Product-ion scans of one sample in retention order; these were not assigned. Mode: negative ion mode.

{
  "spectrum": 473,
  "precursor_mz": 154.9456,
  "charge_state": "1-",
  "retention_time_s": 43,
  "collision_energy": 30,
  "peakList": [[154.9456,100],[155.0344,1]]
}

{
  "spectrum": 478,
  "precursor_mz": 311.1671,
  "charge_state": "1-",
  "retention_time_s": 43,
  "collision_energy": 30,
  "peakList": [[183.0100,3],[184.0180,2],[311.1669,100]]
}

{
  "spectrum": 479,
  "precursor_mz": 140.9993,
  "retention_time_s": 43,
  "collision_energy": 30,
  "peakList": [[80.6576,81],[81.8816,98],[82.6631,100],[104.7191,95],[112.6777,99],[128.3123,93]]
}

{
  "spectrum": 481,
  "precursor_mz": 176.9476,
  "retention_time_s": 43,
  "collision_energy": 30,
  "peakList": [[94.9790,8],[156.9413,100],[158.9369,10],[176.9475,20]]
}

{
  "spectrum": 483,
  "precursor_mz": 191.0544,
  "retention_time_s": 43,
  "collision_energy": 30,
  "peakList": [[71.0122,1],[85.0278,7],[87.0068,2],[93.0331,1],[109.0278,1],[127.0381,3],[153.0490,1],[173.0447,1],[191.0544,100]]
}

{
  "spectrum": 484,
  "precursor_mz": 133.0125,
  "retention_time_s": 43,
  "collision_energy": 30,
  "peakList": [[71.0123,54],[72.9914,13],[115.0019,100],[133.0125,29]]
}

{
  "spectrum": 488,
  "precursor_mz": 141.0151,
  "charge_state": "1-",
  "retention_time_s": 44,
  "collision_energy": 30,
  "peakList": [[73.4545,87],[73.9710,82],[75.0160,100],[91.5639,100],[110.6788,91]]
}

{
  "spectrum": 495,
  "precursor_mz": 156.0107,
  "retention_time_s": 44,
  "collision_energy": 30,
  "peakList": [[78.9718,1],[79.9793,2],[92.0488,49],[156.0107,100]]
}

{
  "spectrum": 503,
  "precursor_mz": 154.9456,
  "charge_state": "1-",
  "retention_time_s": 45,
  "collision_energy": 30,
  "peakList": [[73.4952,1],[73.8152,1],[80.2499,1],[83.1545,2],[122.6572,1],[123.1133,1],[143.8058,1],[154.9456,100]]
}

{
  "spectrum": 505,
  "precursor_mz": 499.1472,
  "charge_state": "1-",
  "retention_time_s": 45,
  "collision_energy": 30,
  "peakList": [[325.1826,100]]
}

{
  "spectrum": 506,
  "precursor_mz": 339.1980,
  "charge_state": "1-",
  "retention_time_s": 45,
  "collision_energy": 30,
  "peakList": [[183.0099,4],[256.8987,1],[339.1981,100]]
}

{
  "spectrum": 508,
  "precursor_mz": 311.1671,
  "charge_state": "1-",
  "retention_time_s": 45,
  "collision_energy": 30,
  "peakList": [[182.9515,1],[183.0115,1],[184.0189,2],[199.8302,1],[199.8474,2],[274.8804,15],[292.8908,7],[311.1671,100]]
}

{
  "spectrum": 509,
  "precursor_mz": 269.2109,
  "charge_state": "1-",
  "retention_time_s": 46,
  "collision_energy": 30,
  "peakList": [[177.0383,1],[183.9893,1],[203.0020,1],[225.2216,6],[251.2005,3],[269.2113,100]]
}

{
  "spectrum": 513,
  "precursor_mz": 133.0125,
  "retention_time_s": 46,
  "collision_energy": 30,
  "peakList": [[71.0123,52],[72.9912,5],[97.8898,4],[100.9333,5],[115.0018,100],[133.0127,28]]
}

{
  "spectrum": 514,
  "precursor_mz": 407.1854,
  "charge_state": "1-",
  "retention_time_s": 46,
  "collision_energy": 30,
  "peakList": [[193.2388,8],[195.0218,7],[200.9293,7],[325.1824,100]]
}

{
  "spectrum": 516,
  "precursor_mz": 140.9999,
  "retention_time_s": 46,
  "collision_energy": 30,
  "peakList": [[76.6726,100],[87.4285,80]]
}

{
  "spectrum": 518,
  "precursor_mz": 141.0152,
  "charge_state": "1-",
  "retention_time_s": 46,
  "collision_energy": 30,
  "peakList": [[79.4462,56],[88.1264,64],[141.0186,100]]
}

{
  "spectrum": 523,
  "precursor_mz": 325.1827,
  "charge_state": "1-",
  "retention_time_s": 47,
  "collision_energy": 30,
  "peakList": [[98.9099,2],[183.0107,2],[325.1826,100]]
}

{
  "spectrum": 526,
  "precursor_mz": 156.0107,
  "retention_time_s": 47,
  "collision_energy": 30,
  "peakList": [[78.9717,2],[79.9794,2],[92.0488,43],[143.9860,1],[156.0107,100]]
}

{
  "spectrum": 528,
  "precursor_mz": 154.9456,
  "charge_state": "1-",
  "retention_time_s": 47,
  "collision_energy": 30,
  "peakList": [[71.9716,1],[72.9914,1],[111.0067,1],[154.9456,100]]
}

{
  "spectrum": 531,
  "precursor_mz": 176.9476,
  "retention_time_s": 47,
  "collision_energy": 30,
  "peakList": [[94.9788,11],[156.9413,100],[158.9365,8],[176.9470,20]]
}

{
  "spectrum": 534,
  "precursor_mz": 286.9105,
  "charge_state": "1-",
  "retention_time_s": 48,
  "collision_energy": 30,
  "peakList": [[204.9698,4],[214.9118,2],[232.8969,3],[232.9233,100]]
}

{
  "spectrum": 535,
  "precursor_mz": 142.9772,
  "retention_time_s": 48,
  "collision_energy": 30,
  "peakList": [[73.0400,20],[142.9772,100]]
}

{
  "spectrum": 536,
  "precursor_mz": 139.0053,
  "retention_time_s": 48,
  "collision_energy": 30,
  "peakList": [[73.9504,7],[96.9584,100],[125.8936,6],[139.0054,28]]
}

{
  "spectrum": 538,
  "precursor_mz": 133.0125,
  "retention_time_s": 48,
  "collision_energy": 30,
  "peakList": [[71.0121,50],[72.9914,10],[115.0020,100],[128.0846,5],[133.0126,40]]
}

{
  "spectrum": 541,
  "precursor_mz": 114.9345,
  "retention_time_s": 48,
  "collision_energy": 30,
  "peakList": [[71.0121,2],[100.0088,2],[100.7860,2],[114.9345,100]]
}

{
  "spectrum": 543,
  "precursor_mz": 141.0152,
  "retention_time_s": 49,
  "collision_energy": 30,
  "peakList": [[74.6499,57],[91.6314,59],[141.0187,100]]
}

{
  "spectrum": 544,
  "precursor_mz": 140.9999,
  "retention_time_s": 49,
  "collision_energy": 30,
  "peakList": [[83.8967,99],[114.4178,96],[129.0072,100]]
}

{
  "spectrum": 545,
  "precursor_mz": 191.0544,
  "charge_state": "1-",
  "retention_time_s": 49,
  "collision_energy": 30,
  "peakList": [[85.0277,10],[87.0069,1],[93.0327,2],[115.8974,1],[127.0384,1],[166.8458,1],[173.0448,1],[191.0544,100]]
}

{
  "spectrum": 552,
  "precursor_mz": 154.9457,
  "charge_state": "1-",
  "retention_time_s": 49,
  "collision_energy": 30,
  "peakList": [[72.9913,1],[115.0144,1],[133.1452,1],[151.0377,1],[154.9456,100]]
}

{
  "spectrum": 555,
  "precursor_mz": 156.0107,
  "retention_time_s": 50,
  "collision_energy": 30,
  "peakList": [[78.9718,2],[79.9794,4],[92.0488,50],[156.0107,100]]
}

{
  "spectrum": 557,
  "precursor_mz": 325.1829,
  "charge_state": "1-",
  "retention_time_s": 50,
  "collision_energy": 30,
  "peakList": [[183.0110,4],[325.1827,100]]
}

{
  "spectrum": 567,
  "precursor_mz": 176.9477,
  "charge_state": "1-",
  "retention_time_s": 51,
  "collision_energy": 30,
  "peakList": [[94.9790,12],[156.9413,100],[158.9374,9],[176.9476,17]]
}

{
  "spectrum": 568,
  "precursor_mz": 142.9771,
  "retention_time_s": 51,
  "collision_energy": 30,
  "peakList": [[74.8409,19],[103.8645,17],[107.2814,18],[142.9769,100]]
}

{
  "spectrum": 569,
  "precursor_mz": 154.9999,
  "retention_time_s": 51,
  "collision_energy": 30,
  "peakList": [[72.9914,100]]
}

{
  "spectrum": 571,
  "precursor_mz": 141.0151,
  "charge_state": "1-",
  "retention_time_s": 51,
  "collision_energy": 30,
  "peakList": [[103.7415,76],[141.0191,100]]
}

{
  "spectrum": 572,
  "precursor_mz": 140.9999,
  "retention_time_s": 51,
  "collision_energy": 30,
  "peakList": [[75.4826,90],[125.7394,100],[127.0278,91]]
}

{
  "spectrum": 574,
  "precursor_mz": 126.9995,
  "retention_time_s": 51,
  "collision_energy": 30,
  "peakList": [[71.4364,90],[102.6583,100],[125.1733,89]]
}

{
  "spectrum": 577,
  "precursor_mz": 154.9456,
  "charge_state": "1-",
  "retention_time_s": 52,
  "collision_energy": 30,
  "peakList": [[72.9913,2],[154.9456,100]]
}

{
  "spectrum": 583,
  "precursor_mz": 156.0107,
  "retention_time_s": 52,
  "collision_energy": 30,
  "peakList": [[78.9718,2],[79.9796,1],[92.0489,46],[156.0107,100]]
}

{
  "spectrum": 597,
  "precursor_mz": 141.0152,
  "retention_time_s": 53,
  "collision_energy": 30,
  "peakList": [[71.5458,46],[73.2369,44],[141.0189,100]]
}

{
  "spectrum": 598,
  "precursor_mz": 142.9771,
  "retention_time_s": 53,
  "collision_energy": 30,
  "peakList": [[135.0846,21],[142.9774,100]]
}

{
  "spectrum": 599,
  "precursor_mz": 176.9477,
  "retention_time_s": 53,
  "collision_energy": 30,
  "peakList": [[94.9789,16],[156.9412,100],[158.9368,11],[176.9473,18]]
}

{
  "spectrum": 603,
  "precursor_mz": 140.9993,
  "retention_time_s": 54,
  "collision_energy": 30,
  "peakList": [[81.6866,100],[110.3633,91],[114.9101,85]]
}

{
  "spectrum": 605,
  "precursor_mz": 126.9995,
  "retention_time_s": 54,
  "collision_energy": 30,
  "peakList": [[86.1800,100],[105.2640,98]]
}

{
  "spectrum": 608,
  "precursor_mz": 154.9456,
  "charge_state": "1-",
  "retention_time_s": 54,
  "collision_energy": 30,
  "peakList": [[72.9914,1],[154.9456,100]]
}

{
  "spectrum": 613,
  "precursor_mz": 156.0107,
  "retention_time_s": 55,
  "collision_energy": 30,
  "peakList": [[78.9716,1],[79.9796,2],[92.0489,42],[99.0576,1],[156.0108,100]]
}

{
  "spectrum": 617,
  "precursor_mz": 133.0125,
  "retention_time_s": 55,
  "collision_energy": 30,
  "peakList": [[71.0122,65],[72.9915,17],[89.0227,6],[115.0019,100],[133.0126,31]]
}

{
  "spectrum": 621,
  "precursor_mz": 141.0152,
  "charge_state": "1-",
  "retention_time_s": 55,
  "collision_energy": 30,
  "peakList": [[109.4835,58],[141.0184,100]]
}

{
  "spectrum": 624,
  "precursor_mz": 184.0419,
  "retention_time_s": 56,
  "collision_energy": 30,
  "peakList": [[75.9597,3],[76.9684,5],[94.9789,2],[107.9258,2],[166.0319,6],[180.7889,2],[184.0418,100]]
}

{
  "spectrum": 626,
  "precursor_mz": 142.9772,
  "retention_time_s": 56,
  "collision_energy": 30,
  "peakList": [[141.1634,26],[142.9763,100]]
}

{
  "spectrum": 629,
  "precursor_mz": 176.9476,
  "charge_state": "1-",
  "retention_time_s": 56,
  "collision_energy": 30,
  "peakList": [[94.9790,12],[156.9413,100],[158.9366,8],[176.9475,19]]
}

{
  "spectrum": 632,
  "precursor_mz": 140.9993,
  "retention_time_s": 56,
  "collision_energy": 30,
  "peakList": [[76.7798,93],[108.2699,100]]
}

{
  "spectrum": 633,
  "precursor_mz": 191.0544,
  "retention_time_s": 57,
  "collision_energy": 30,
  "peakList": [[78.0372,1],[85.0276,6],[127.0377,1],[147.0777,1],[191.0545,100]]
}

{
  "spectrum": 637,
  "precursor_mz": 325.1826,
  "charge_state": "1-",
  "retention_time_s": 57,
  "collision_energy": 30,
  "peakList": [[80.0900,1],[167.9368,1],[183.0120,1],[184.0184,1],[325.1826,100]]
}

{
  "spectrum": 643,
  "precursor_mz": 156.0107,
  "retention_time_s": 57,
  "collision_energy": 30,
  "peakList": [[78.9715,1],[79.9792,3],[92.0489,45],[156.0107,100]]
}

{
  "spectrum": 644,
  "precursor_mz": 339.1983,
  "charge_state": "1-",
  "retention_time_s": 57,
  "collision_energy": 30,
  "peakList": [[93.8784,1],[174.9907,3],[183.0098,3],[203.2037,2],[256.9004,7],[322.2172,2],[339.1982,100]]
}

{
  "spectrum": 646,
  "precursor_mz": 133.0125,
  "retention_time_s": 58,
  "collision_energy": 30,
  "peakList": [[71.0121,49],[72.9914,7],[89.0226,5],[115.0020,100],[133.0126,32]]
}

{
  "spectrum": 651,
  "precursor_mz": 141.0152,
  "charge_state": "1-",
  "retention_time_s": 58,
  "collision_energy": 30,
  "peakList": [[74.1119,82],[124.7701,100]]
}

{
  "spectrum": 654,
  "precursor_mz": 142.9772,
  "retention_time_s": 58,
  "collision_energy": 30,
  "peakList": [[70.7457,21],[73.5511,24],[78.4416,21],[97.4384,22],[142.9778,100]]
}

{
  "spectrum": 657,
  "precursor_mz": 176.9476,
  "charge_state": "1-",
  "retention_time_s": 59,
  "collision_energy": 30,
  "peakList": [[94.9787,11],[156.9413,100],[158.9370,8],[176.9474,17]]
}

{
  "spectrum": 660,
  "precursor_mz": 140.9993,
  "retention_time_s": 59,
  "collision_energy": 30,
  "peakList": [[141.0178,100]]
}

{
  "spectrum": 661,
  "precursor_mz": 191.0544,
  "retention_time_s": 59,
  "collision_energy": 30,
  "peakList": [[85.0278,9],[87.0071,2],[191.0544,100]]
}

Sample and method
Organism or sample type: Homo sapiens
MS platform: Thermo Q Exactive Plus Orbitrap
Time: time point 2
Method: CSH, negative mode
Material: jejunum lumen supernatant
Sample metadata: factor: Time point 2
Data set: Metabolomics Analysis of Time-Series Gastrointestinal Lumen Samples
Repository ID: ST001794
